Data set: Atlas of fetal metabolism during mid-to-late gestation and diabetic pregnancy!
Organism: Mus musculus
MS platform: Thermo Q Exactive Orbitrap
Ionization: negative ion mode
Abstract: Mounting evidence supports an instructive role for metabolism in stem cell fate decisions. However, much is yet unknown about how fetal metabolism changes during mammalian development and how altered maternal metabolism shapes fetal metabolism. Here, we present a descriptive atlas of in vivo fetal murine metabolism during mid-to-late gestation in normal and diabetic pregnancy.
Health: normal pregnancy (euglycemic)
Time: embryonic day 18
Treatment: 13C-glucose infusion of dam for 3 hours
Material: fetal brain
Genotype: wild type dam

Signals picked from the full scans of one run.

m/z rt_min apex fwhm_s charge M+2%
521.953 11.14 1.4e4 16 - -
366.988 11.14 1.2e4 27 - -
259.969 11.14 1.2e4 79 - -
422.084 11.20 7.4e4 17 1 12
118.949 11.20 7.0e4 186 - -
171.074 11.20 1.9e4 27 - -
189.071 11.20 1.7e4 24 - -
260.890 11.20 1.4e4 79 - -
263.039 11.20 1.1e4 55 - -
131.081 11.26 1.8e5 27 1 -
251.039 11.26 3.0e4 24 - -
305.046 11.26 2.2e4 24 - -
180.950 11.26 2.2e4 145 - -
116.981 11.26 1.7e4 24 - -
161.007 11.26 1.6e4 17 - -
386.031 11.26 1.3e4 17 - -
432.123 11.31 3.2e4 17 - -
182.982 11.31 1.5e4 38 - -
239.869 11.37 1.1e5 28 - -
182.955 11.37 9.9e4 122 - -
162.891 11.37 5.9e4 25 - -
160.890 11.37 4.2e4 25 - -
136.960 11.37 4.0e4 155 - -
159.892 11.37 3.6e4 31 - -
156.893 11.37 3.6e4 31 - -
320.976 11.37 3.4e4 17 - -
161.892 11.37 2.5e4 25 - -
328.056 11.37 2.1e4 93 - -
167.942 11.37 1.3e4 83 - -
198.916 11.37 1.2e4 79 - -
238.868 11.43 1.9e5 28 - -
237.869 11.43 1.9e5 28 - -
234.870 11.43 1.6e5 25 - -
242.871 11.43 1.0e5 28 - -
236.868 11.43 1.0e5 28 - -
318.846 11.43 4.1e4 24 - -
316.845 11.43 3.1e4 28 - -
315.846 11.43 3.0e4 24 - -
286.011 11.43 2.9e4 89 - -
312.847 11.43 2.6e4 21 - -
164.893 11.43 2.6e4 25 - -
158.891 11.43 2.6e4 25 - -
152.925 11.43 2.5e4 106 - -
314.845 11.43 2.2e4 21 - -
241.868 11.43 1.5e4 21 - -
317.846 11.43 1.4e4 24 - -
320.848 11.43 1.3e4 18 - -
147.028 11.48 1.8e5 41 1 -
302.049 11.48 6.6e4 18 - -
458.944 11.48 2.1e4 55 - -
411.087 11.48 2.0e4 45 - -
360.968 11.55 9.7e4 28 - -
168.989 11.55 8.8e4 21 - -
182.978 11.55 3.5e4 31 - -
601.005 11.55 3.4e4 17 - -
404.128 11.55 3.2e4 17 - -
182.994 11.55 3.0e4 79 - -
252.922 11.55 2.3e4 69 - -
139.005 11.55 2.2e4 92 - -
382.949 11.55 2.1e4 28 - -
202.941 11.55 1.5e4 56 - -
436.963 11.55 1.5e4 14 - -
174.916 11.55 1.4e4 99 - -
297.151 11.55 1.4e4 96 - -
173.007 11.61 1.8e5 21 - -
497.061 11.61 3.7e4 18 - -
237.005 11.61 3.3e4 14 - -
187.118 11.61 2.0e4 25 - -
237.090 11.61 1.6e4 174 - -
622.987 11.61 1.4e4 14 - -
585.043 11.61 1.3e4 14 - -
229.952 11.61 1.3e4 52 - -
543.947 11.72 1.9e5 28 1 16
94.991 11.72 8.5e4 68 - -
271.471 11.72 8.3e4 28 2 -
159.112 11.72 6.0e4 28 - -
273.889 11.72 2.0e4 42 - -
279.071 11.72 1.8e4 20 - -
307.993 11.72 1.4e4 76 - -
199.104 11.72 1.4e4 20 - -
235.951 11.78 5.1e4 73 - -
565.927 11.78 2.9e4 35 1 -
641.924 11.78 1.4e4 24 - -
272.469 11.78 1.2e4 17 - -
116.912 11.84 2.5e4 17 - -
196.893 11.84 2.2e4 52 - -
72.968 11.84 1.3e4 76 - -
192.909 11.89 1.1e5 45 - -
158.942 11.89 7.9e4 93 - -
196.901 11.89 7.9e4 45 - -
136.947 11.89 3.6e4 106 - -
350.858 11.89 2.7e4 45 1 -
272.017 11.89 2.2e4 76 - -
216.852 11.89 1.5e4 41 - -
176.893 11.89 1.4e4 38 - -
144.914 11.89 1.4e4 45 - -
195.911 11.89 1.1e4 32 - -
94.982 11.89 1.1e4 24 - -
143.913 11.95 1.3e5 51 - -
118.925 11.95 7.1e4 45 - -
140.976 11.95 6.7e4 83 - -
273.881 11.95 5.3e4 45 - -
250.946 11.95 4.9e4 76 - -
246.928 11.95 3.4e4 59 - -
254.917 11.95 3.1e4 63 - -
116.940 11.95 2.7e4 48 - -
192.917 11.95 2.6e4 93 - -
196.927 11.95 2.6e4 96 - -
99.924 11.95 2.5e4 51 - -
485.195 11.95 2.2e4 24 - -
184.936 11.95 2.1e4 45 - -
156.919 11.95 1.8e4 35 - -
158.974 11.95 1.8e4 73 - -
116.931 11.95 1.8e4 31 - -
294.902 11.95 1.7e4 69 - -
134.893 11.95 1.4e4 31 - -
312.900 11.95 1.3e4 56 - -
320.893 11.95 1.2e4 63 - -
214.937 11.95 1.2e4 73 - -
270.887 11.95 1.2e4 35 - -
114.932 12.01 1.2e5 45 - -
323.143 12.01 1.1e5 28 1 -
184.966 12.01 9.2e4 126 - -
140.963 12.01 9.0e4 83 1 14
180.956 12.01 6.1e4 66 - -
228.930 12.01 5.9e4 69 - -
222.913 12.01 4.8e4 69 - -
204.911 12.01 4.4e4 73 - -
206.948 12.01 3.9e4 79 - -
176.940 12.01 3.9e4 83 - -
183.027 12.01 3.8e4 61 - -
138.939 12.01 3.3e4 89 - -
298.911 12.01 2.7e4 73 - -
268.069 12.01 2.3e4 66 - -
312.009 12.01 2.3e4 73 - -
314.884 12.01 2.0e4 63 - -
316.888 12.01 1.9e4 48 - -
148.960 12.01 1.4e4 66 - -
368.868 12.01 1.2e4 28 - -
132.982 12.01 1.2e4 63 - -
262.905 12.01 1.1e4 45 - -
238.887 12.01 1.1e4 45 - -
188.937 12.07 1.1e5 79 - -
156.941 12.07 8.7e4 86 - -
224.914 12.07 5.0e4 83 - -
290.892 12.07 4.4e4 42 - -
290.027 12.07 3.1e4 69 - -
220.934 12.07 2.9e4 56 - -
138.908 12.07 2.5e4 38 - -
116.913 12.07 2.5e4 31 - -
264.906 12.07 2.1e4 59 - -
345.125 12.07 2.0e4 24 - -
116.922 12.07 1.7e4 42 - -
236.919 12.07 1.6e4 69 - -
258.890 12.07 1.6e4 73 - -
160.947 12.07 1.6e4 149 - -
116.922 12.07 1.5e4 28 - -
290.015 12.07 1.4e4 66 - -
240.888 12.07 1.4e4 56 - -
189.956 12.07 1.3e4 56 - -
242.912 12.07 1.3e4 52 - -
154.958 12.07 1.2e4 92 - -
280.902 12.07 1.1e4 52 - -
122.966 12.12 1.6e5 89 - -
94.991 12.12 1.0e5 34 - -
250.035 12.12 6.3e4 93 - -
328.922 12.12 3.9e4 73 - -
134.971 12.12 2.4e4 73 - -
116.941 12.12 2.4e4 31 - -
274.878 12.12 2.2e4 42 - -
244.904 12.12 2.1e4 42 - -
194.950 12.12 1.9e4 52 - -
148.059 12.12 1.3e4 31 - -
171.958 12.12 1.3e4 76 - -
354.876 12.12 1.1e4 28 - -
206.045 12.19 7.9e4 96 - -
166.955 12.19 5.2e4 99 - -
174.953 12.19 3.9e4 69 - -
194.938 12.19 2.0e4 73 - -
182.926 12.19 1.9e4 88 - -
215.045 12.19 1.4e4 83 - -
200.940 12.19 1.1e4 76 - -
154.945 12.24 6.8e4 73 - -
173.955 12.24 5.5e4 69 - -
232.923 12.24 4.6e4 69 - -
265.043 12.24 2.3e4 13 - -
276.930 12.24 2.1e4 79 - -
351.007 12.24 1.9e4 14 - -
336.896 12.24 1.5e4 76 - -
235.179 12.24 1.2e4 28 - -
269.021 12.24 1.1e4 34 - -
203.086 12.30 1.2e5 20 - -
251.060 12.30 6.7e4 20 - -
291.053 12.30 5.9e4 13 - -
287.037 12.30 4.9e4 13 - -
243.079 12.30 3.9e4 13 - -
285.036 12.30 3.8e4 23 - -
212.087 12.30 2.9e4 13 - -
269.059 12.30 2.6e4 13 - -
258.919 12.30 2.6e4 76 - -
205.084 12.30 2.2e4 13 - -
343.061 12.30 1.8e4 20 - -
328.014 12.30 1.6e4 34 - -
94.969 12.30 1.6e4 284 - -
197.956 12.30 1.1e4 86 - -
99.007 12.30 1.1e4 27 - -
313.183 12.35 2.1e5 17 - -
265.055 12.35 2.1e5 17 - -
170.995 12.35 1.6e5 85 - -
115.919 12.35 1.4e5 13 - -
229.078 12.35 1.0e5 20 - -
182.933 12.35 9.7e4 20 - -
245.021 12.35 9.7e4 13 - -
182.987 12.35 9.6e4 39 - -
219.064 12.35 8.0e4 20 - -
331.181 12.35 7.7e4 13 - -
118.049 12.35 7.4e4 20 - -
238.126 12.35 6.6e4 37 - -
406.899 12.35 5.6e4 13 - -
269.071 12.35 4.9e4 17 - -
223.086 12.35 4.3e4 39 - -
356.183 12.35 4.1e4 13 - -
532.111 12.35 3.7e4 13 - -
146.093 12.35 3.7e4 13 - -
334.139 12.35 3.6e4 13 - -
195.049 12.35 3.2e4 24 - -
351.180 12.35 3.0e4 23 - -
243.073 12.35 2.8e4 13 - -
293.174 12.35 2.5e4 419 - -
233.101 12.35 1.9e4 374 - -
226.106 12.35 1.9e4 72 - -
188.091 12.35 1.8e4 24 - -
361.148 12.35 1.8e4 187 - -
116.919 12.35 1.7e4 23 - -
221.180 12.35 1.3e4 123 - -
440.018 12.41 1.6e5 33 1 -
462.000 12.41 8.3e4 33 - -
510.129 12.41 6.8e4 13 - -
304.065 12.41 6.1e4 16 - -
510.113 12.41 5.0e4 33 1 -
182.981 12.41 5.0e4 23 - -
182.945 12.41 5.0e4 26 - -
526.091 12.41 4.2e4 16 - -
140.070 12.41 2.8e4 155 - -
145.114 12.41 2.6e4 29 - -
575.109 12.41 2.6e4 33 - -
159.064 12.41 2.4e4 191 - -
145.085 12.41 2.2e4 37 - -
441.966 12.41 2.0e4 26 - -
184.942 12.41 1.5e4 66 - -
184.976 12.41 1.4e4 23 - -
294.991 12.41 1.4e4 29 - -
173.043 12.41 1.3e4 252 - -
158.080 12.41 1.3e4 149 - -
201.075 12.41 1.3e4 187 - -
172.096 12.41 1.1e4 409 - -
531.146 12.46 1.3e5 26 1 -
488.133 12.46 1.3e5 23 1 -
358.016 12.46 1.1e5 33 1 -
490.121 12.46 7.9e4 26 - -
504.111 12.46 6.1e4 26 - -
686.093 12.46 4.7e4 23 - -
86.022 12.46 2.8e4 27 - -
196.034 12.46 2.2e4 29 - -
226.952 12.46 2.1e4 66 - -
152.070 12.46 2.0e4 100 - -
477.963 12.46 1.9e4 26 - -
441.994 12.46 1.6e4 23 - -
127.013 12.46 1.6e4 499 - -
629.121 12.46 1.5e4 23 - -
215.065 12.46 1.4e4 68 - -
122.023 12.46 1.3e4 495 - -
137.022 12.46 1.3e4 33 - -
213.184 12.46 1.2e4 459 - -
264.158 12.46 1.1e4 129 - -
172.059 12.51 2.1e5 20 - -
80.015 12.51 1.6e5 20 - -
284.039 12.51 1.5e5 20 - -
679.078 12.51 1.1e5 20 1 -
196.059 12.51 1.1e5 20 - -
195.031 12.51 7.4e4 29 - -
398.036 12.51 5.0e4 20 - -
129.027 12.51 4.8e4 20 - -
73.680 12.51 4.7e4 16 - -
761.084 12.51 4.3e4 23 - -
346.056 12.51 3.8e4 23 - -
213.062 12.51 3.7e4 20 - -
107.520 12.51 3.7e4 16 - -
75.512 12.51 3.2e4 20 - -
533.169 12.51 2.9e4 16 - -
126.054 12.51 2.8e4 26 - -
306.062 12.51 2.6e4 16 - -
198.039 12.51 2.5e4 13 - -
138.032 12.51 2.4e4 20 - -
360.040 12.51 1.9e4 23 - -
80.266 12.51 1.7e4 16 - -
100.038 12.51 1.5e4 76 - -
163.059 12.51 1.5e4 61 - -
190.989 12.51 1.4e4 23 - -
984.175 12.57 1.4e5 20 1 -
182.935 12.57 1.2e5 100 - -
94.991 12.57 1.2e5 16 - -
342.029 12.57 1.0e5 29 - -
173.007 12.57 9.7e4 23 - -
71.237 12.57 9.1e4 13 - -
302.031 12.57 7.3e4 20 - -
150.520 12.57 7.2e4 20 - -
320.029 12.57 6.8e4 20 - -
302.035 12.57 5.8e4 20 - -
665.087 12.57 5.7e4 20 - -
302.101 12.57 5.4e4 16 - -
852.212 12.57 4.5e4 20 - -
362.028 12.57 4.3e4 23 - -
325.077 12.57 4.2e4 20 - -
184.932 12.57 4.0e4 87 - -
159.504 12.57 3.7e4 16 - -
129.515 12.57 3.5e4 16 - -
362.016 12.57 3.3e4 16 - -
874.194 12.57 2.8e4 23 - -
417.990 12.57 2.6e4 20 - -
71.236 12.57 2.4e4 16 - -
159.519 12.57 2.4e4 13 - -
159.546 12.57 2.3e4 19 - -
160.024 12.57 2.3e4 26 - -
326.080 12.57 2.2e4 13 - -
73.679 12.57 2.1e4 20 - -
71.349 12.57 1.8e4 13 - -
132.965 12.57 1.5e4 70 - -
328.045 12.57 1.4e4 23 - -
113.059 12.57 1.4e4 512 - -
424.033 12.62 2.2e5 26 1 -
685.092 12.62 2.0e5 26 - -
502.009 12.62 8.4e4 26 1 -
319.984 12.62 7.4e4 26 - -
380.026 12.62 6.8e4 16 - -
701.059 12.62 6.5e4 23 1 -
182.896 12.62 5.3e4 26 - -
423.036 12.62 5.2e4 26 - -
723.040 12.62 3.1e4 23 - -
687.068 12.62 2.9e4 20 - -
565.231 12.62 2.4e4 16 - -
501.013 12.62 2.3e4 19 - -
344.026 12.62 1.9e4 19 - -
122.031 12.62 1.8e4 517 - -
114.018 12.62 1.7e4 83 - -
201.086 12.62 1.6e4 23 - -
184.892 12.62 1.6e4 33 - -
141.090 12.62 1.5e4 39 - -
441.980 12.62 1.2e4 20 - -
358.006 12.67 6.7e4 29 - -
306.164 12.67 5.4e4 26 - -
707.072 12.67 5.4e4 29 - -
344.046 12.67 4.3e4 29 - -
244.164 12.67 4.1e4 23 - -
184.950 12.67 3.6e4 46 - -
379.998 12.67 3.3e4 36 - -
729.048 12.67 2.1e4 13 - -
535.992 12.67 1.9e4 13 - -
512.103 12.67 1.7e4 26 - -
170.080 12.67 1.6e4 497 - -
129.998 12.67 1.3e4 473 - -
440.005 12.73 6.1e4 32 - -
553.128 12.73 5.2e4 33 - -
386.005 12.73 4.4e4 23 - -
243.079 12.73 2.1e4 20 - -
457.017 12.73 1.8e4 13 - -
343.031 12.73 1.8e4 36 - -
254.980 12.73 1.7e4 13 - -
152.033 12.73 1.6e4 542 - -
523.991 12.73 1.5e4 29 - -
99.007 12.73 1.2e4 59 - -
364.011 12.79 4.6e4 20 1 -
461.986 12.79 3.4e4 36 - -
379.986 12.79 1.8e4 13 - -
385.992 12.79 1.8e4 13 - -
309.050 12.79 1.2e4 13 - -
195.904 12.84 1.8e5 30 1 -
272.881 12.84 1.4e5 23 - -
170.995 12.84 1.2e5 293 - -
494.170 12.84 6.4e4 16 - -
516.153 12.84 6.0e4 13 - -
192.909 12.84 5.1e4 53 - -
198.952 12.84 4.4e4 354 - -
196.901 12.84 3.5e4 50 - -
538.135 12.84 3.1e4 13 - -
273.881 12.84 3.0e4 19 - -
115.919 12.84 2.1e4 16 - -
336.896 12.84 1.7e4 123 - -
350.857 12.84 1.5e4 43 - -
188.091 12.84 1.3e4 169 - -
319.061 12.89 1.1e5 19 - -
112.935 12.89 3.8e4 19 - -
411.087 12.89 2.0e4 141 - -
363.171 12.89 1.8e4 13 - -
290.892 12.89 1.6e4 85 - -
356.184 12.89 1.6e4 19 - -
195.049 12.89 1.5e4 63 - -
341.177 12.89 1.3e4 16 - -
194.944 12.89 1.3e4 78 - -
381.169 12.89 1.2e4 13 - -
